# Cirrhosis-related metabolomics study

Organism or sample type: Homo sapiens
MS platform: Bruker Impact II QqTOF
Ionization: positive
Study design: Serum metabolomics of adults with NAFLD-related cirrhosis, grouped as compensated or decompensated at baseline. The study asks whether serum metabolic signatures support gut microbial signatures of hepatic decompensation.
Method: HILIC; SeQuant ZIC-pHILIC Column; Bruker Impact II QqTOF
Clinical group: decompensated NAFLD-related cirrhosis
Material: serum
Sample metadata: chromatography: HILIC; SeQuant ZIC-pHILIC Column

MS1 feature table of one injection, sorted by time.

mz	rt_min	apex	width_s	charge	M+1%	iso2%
309.153	16.72	6.0e2	5	-	-	-
81.031	16.72	3.8e2	5	-	-	-
435.224	16.73	6.1e2	15	-	-	-
158.996	16.78	5.0e2	9	-	-	-
116.089	16.79	6.7e2	7	-	-	-
119.089	16.79	5.6e2	24	-	-	-
315.231	16.80	5.2e2	6	-	-	-
277.013	16.83	5.0e2	10	-	-	-
132.102	16.92	4.0e2	4	-	-	-
175.027	16.92	5.2e2	10	-	-	-
83.021	16.93	2.4e3	12	-	-	-
371.213	16.99	1.6e3	7	-	-	-
82.026	16.99	8.5e2	10	-	-	-
130.097	17.00	1.5e3	13	-	-	-
140.067	17.00	1.5e3	11	-	-	-
292.197	17.00	1.4e3	9	-	-	-
369.073	17.04	1.1e3	15	-	-	-
158.092	17.04	5.3e2	11	-	-	-
179.089	17.09	2.2e3	18	-	-	-
615.081	17.09	9.5e2	12	-	-	-
128.953	17.09	7.7e2	27	-	-	-
344.985	17.09	6.9e2	12	-	-	-
508.988	17.09	5.6e2	42	-	-	-
180.074	17.09	5.4e2	12	-	-	-
451.078	17.09	4.8e2	12	-	-	-
814.986	17.14	2.6e3	15	-	-	-
623.997	17.14	1.7e3	54	-	-	-
780.991	17.14	1.5e3	15	-	-	-
862.999	17.14	1.3e3	21	-	-	-
177.060	17.14	1.1e3	21	-	-	-
986.000	17.14	9.5e2	45	-	-	-
944.999	17.14	9.3e2	18	-	-	-
629.098	17.19	2.2e3	21	-	-	-
465.092	17.19	2.1e3	18	-	-	-
829.501	17.19	1.7e3	45	-	-	-
870.506	17.19	1.4e3	48	-	-	-
822.001	17.19	9.8e2	18	-	-	-
904.000	17.19	9.6e2	18	-	-	-
665.503	17.19	7.6e2	51	-	-	-
420.992	17.19	6.3e2	24	-	-	-
